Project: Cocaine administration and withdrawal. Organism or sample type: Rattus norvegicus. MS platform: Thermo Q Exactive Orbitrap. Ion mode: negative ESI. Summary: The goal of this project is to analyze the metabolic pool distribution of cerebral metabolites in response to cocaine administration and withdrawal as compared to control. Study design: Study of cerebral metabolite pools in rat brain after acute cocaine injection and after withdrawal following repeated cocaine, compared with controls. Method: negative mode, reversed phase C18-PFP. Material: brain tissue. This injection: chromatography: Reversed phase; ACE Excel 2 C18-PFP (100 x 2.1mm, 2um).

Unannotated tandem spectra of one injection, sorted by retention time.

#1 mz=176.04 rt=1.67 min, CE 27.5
{"mass": [147.37, 148.12, 157.16, 158.97, 175.94],
 "intensity": [20, 52, 17, 8, 999]}

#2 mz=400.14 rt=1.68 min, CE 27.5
{"mass": [194.03, 195.09, 237.98, 356.14],
 "intensity": [999, 33, 259, 573]}

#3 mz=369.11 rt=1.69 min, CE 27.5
{"mass": [169.00, 181.12, 199.13, 202.01, 211.10, 217.12, 231.04, 243.07, 249.04, 261.01, 271.11, 279.00, 289.05, 296.09, 307.09, 309.02, 352.02],
 "intensity": [112, 161, 609, 577, 86, 35, 35, 604, 195, 414, 209, 202, 45, 105, 35, 51, 999]}

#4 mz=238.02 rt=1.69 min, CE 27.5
{"mass": [194.18],
 "intensity": [999]}

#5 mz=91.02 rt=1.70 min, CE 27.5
{"mass": [58.93, 70.91, 88.92, 91.02],
 "intensity": [62, 91, 40, 999]}

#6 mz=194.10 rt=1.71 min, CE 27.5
{"mass": [122.93, 124.03, 134.96, 136.04, 194.01],
 "intensity": [999, 97, 179, 34, 580]}

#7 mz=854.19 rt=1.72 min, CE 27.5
{"mass": [272.09, 372.13, 499.20, 501.12, 502.20, 581.21, 725.15, 726.23, 836.18, 837.14],
 "intensity": [129, 206, 32, 496, 59, 96, 999, 98, 136, 39]}

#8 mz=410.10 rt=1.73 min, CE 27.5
{"mass": [229.11, 273.06, 290.06, 349.20, 375.13, 392.25, 393.10],
 "intensity": [41, 78, 999, 50, 36, 298, 753]}

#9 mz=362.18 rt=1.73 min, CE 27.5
{"mass": [180.02, 190.11, 234.07, 235.14, 238.04, 256.14],
 "intensity": [116, 141, 999, 115, 98, 32]}

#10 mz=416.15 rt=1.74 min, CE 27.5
{"mass": [124.99, 126.06, 157.91, 176.03, 218.01, 230.06, 290.08, 373.11, 374.13, 375.21, 399.18],
 "intensity": [999, 42, 44, 97, 50, 316, 275, 370, 318, 33, 39]}

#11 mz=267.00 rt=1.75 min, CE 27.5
{"mass": [194.03, 205.97, 223.06, 249.96, 251.05],
 "intensity": [67, 619, 146, 999, 30]}

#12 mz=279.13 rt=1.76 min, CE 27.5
{"mass": [143.99, 159.95, 235.10, 261.12],
 "intensity": [62, 999, 77, 90]}

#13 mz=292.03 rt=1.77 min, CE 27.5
{"mass": [101.03, 130.07, 160.88, 172.10, 202.06, 214.11, 232.18, 243.97, 274.10],
 "intensity": [52, 142, 64, 44, 999, 31, 92, 413, 74]}

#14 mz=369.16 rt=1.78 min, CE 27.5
{"mass": [168.98, 181.14, 198.99, 202.02, 211.12, 243.03, 249.10, 261.03, 271.08, 279.02, 296.10, 352.11],
 "intensity": [65, 100, 402, 282, 60, 292, 112, 225, 79, 115, 52, 999]}

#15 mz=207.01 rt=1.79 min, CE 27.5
{"mass": [190.04],
 "intensity": [999]}

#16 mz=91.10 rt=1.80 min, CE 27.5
{"mass": [59.01, 70.93, 88.92, 91.01],
 "intensity": [60, 80, 46, 999]}

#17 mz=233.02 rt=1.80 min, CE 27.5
{"mass": [80.92, 96.93, 153.02, 154.04],
 "intensity": [38, 33, 999, 63]}

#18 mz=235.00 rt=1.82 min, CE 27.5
{"mass": [80.93, 82.94, 96.93, 152.97, 154.03, 155.02],
 "intensity": [39, 31, 30, 593, 999, 105]}

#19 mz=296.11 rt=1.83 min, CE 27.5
{"mass": [132.97, 149.99, 150.97, 163.96, 191.12, 206.00, 264.05, 278.02],
 "intensity": [85, 999, 54, 94, 41, 119, 58, 31]}

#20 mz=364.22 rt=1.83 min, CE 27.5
{"mass": [217.10, 277.09, 278.06],
 "intensity": [30, 999, 95]}

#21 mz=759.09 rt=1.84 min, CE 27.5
{"mass": [426.26, 719.07, 728.13, 729.13, 732.34, 735.26, 736.76, 737.61, 740.83, 741.65, 749.95],
 "intensity": [57, 91, 553, 58, 43, 44, 50, 63, 999, 742, 579]}

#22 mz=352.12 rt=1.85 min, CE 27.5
{"mass": [308.06, 309.01, 334.04],
 "intensity": [999, 37, 33]}

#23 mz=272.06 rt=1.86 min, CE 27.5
{"mass": [191.97, 193.05],
 "intensity": [999, 103]}

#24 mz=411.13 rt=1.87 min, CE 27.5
{"mass": [127.94, 133.96, 282.04],
 "intensity": [999, 735, 165]}

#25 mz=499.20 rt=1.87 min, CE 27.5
{"mass": [179.05, 210.08, 226.10, 254.11, 272.08],
 "intensity": [41, 34, 88, 137, 999]}

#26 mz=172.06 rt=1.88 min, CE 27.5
{"mass": [153.18, 154.20, 172.03],
 "intensity": [31, 999, 324]}

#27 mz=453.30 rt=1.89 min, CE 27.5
{"mass": [186.99, 221.05, 231.11, 232.08, 337.21, 435.08],
 "intensity": [42, 73, 999, 41, 62, 51]}

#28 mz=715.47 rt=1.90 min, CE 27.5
{"mass": [369.32, 541.54, 542.36, 543.26],
 "intensity": [275, 346, 999, 66]}

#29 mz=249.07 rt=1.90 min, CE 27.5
{"mass": [134.91, 136.06],
 "intensity": [999, 44]}

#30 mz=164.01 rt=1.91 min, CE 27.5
{"mass": [147.17, 164.03],
 "intensity": [999, 276]}

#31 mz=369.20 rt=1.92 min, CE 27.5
{"mass": [190.02, 199.00, 206.92, 243.08, 259.08, 261.05, 279.06, 321.01, 333.12, 351.05, 352.14, 369.05],
 "intensity": [140, 36, 55, 58, 128, 276, 225, 49, 416, 999, 60, 121]}

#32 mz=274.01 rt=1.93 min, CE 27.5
{"mass": [191.99, 194.03, 195.09],
 "intensity": [90, 999, 68]}

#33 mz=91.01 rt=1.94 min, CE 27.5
{"mass": [59.00, 70.92, 88.91, 90.94],
 "intensity": [67, 108, 41, 999]}

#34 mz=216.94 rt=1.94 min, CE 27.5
{"mass": [79.85, 81.00, 96.90, 137.03, 137.99, 216.97],
 "intensity": [62, 135, 31, 999, 60, 88]}

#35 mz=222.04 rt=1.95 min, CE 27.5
{"mass": [178.15],
 "intensity": [999]}

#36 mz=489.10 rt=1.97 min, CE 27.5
{"mass": [178.08, 222.03],
 "intensity": [558, 999]}

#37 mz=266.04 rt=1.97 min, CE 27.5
{"mass": [133.93, 222.06],
 "intensity": [999, 48]}

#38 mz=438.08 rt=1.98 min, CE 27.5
{"mass": [189.96, 366.02, 367.08, 382.22, 392.09, 393.22, 394.09, 395.21, 404.01, 405.27, 406.17, 410.01, 411.17, 420.01, 421.08],
 "intensity": [31, 63, 184, 38, 62, 43, 104, 34, 126, 35, 38, 999, 215, 404, 128]}

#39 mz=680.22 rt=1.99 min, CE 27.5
{"mass": [194.08, 221.07, 280.92, 323.01, 340.94, 383.18, 384.14, 407.17, 485.18, 486.21, 570.41, 585.70, 662.72, 663.33, 672.02],
 "intensity": [76, 175, 49, 48, 63, 311, 44, 171, 999, 140, 33, 74, 203, 51, 115]}

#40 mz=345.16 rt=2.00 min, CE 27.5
{"mass": [263.13, 265.08, 266.14],
 "intensity": [193, 999, 133]}

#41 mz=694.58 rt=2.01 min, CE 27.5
{"mass": [561.07, 574.21, 583.07, 583.91, 654.53, 663.65, 664.52, 670.33, 671.01, 676.58, 677.43, 685.47, 686.40],
 "intensity": [106, 39, 682, 95, 38, 330, 40, 79, 103, 260, 51, 999, 41]}

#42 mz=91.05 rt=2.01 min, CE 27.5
{"mass": [58.92, 70.98, 89.00, 90.97],
 "intensity": [57, 76, 44, 999]}

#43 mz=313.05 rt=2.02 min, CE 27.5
{"mass": [233.05, 234.14],
 "intensity": [999, 126]}

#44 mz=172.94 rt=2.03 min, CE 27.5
{"mass": [79.94, 92.95, 93.97, 109.07, 129.05, 145.95, 147.00, 154.03, 155.04, 172.94],
 "intensity": [60, 210, 9, 13, 9, 203, 16, 36, 14, 999]}

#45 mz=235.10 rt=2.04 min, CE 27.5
{"mass": [73.95, 160.00, 160.98, 191.05],
 "intensity": [91, 999, 34, 588]}

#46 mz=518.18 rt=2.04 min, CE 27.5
{"mass": [193.98],
 "intensity": [999]}

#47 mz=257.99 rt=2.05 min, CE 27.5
{"mass": [80.93, 178.03, 179.09],
 "intensity": [69, 999, 91]}

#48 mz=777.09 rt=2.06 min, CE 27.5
{"mass": [258.02, 518.26, 540.13],
 "intensity": [999, 38, 40]}

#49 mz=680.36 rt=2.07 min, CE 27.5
{"mass": [194.01, 220.98, 338.16, 383.14, 384.33, 407.10, 408.02, 409.26, 425.15, 485.09, 486.13, 662.07],
 "intensity": [154, 138, 120, 148, 30, 338, 43, 32, 44, 999, 186, 35]}

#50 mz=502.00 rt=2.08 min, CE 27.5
{"mass": [178.97, 312.11, 323.08],
 "intensity": [163, 32, 999]}

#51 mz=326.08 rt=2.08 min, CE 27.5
{"mass": [160.98, 164.07, 236.08, 266.11, 278.07, 308.05],
 "intensity": [30, 176, 999, 52, 538, 49]}
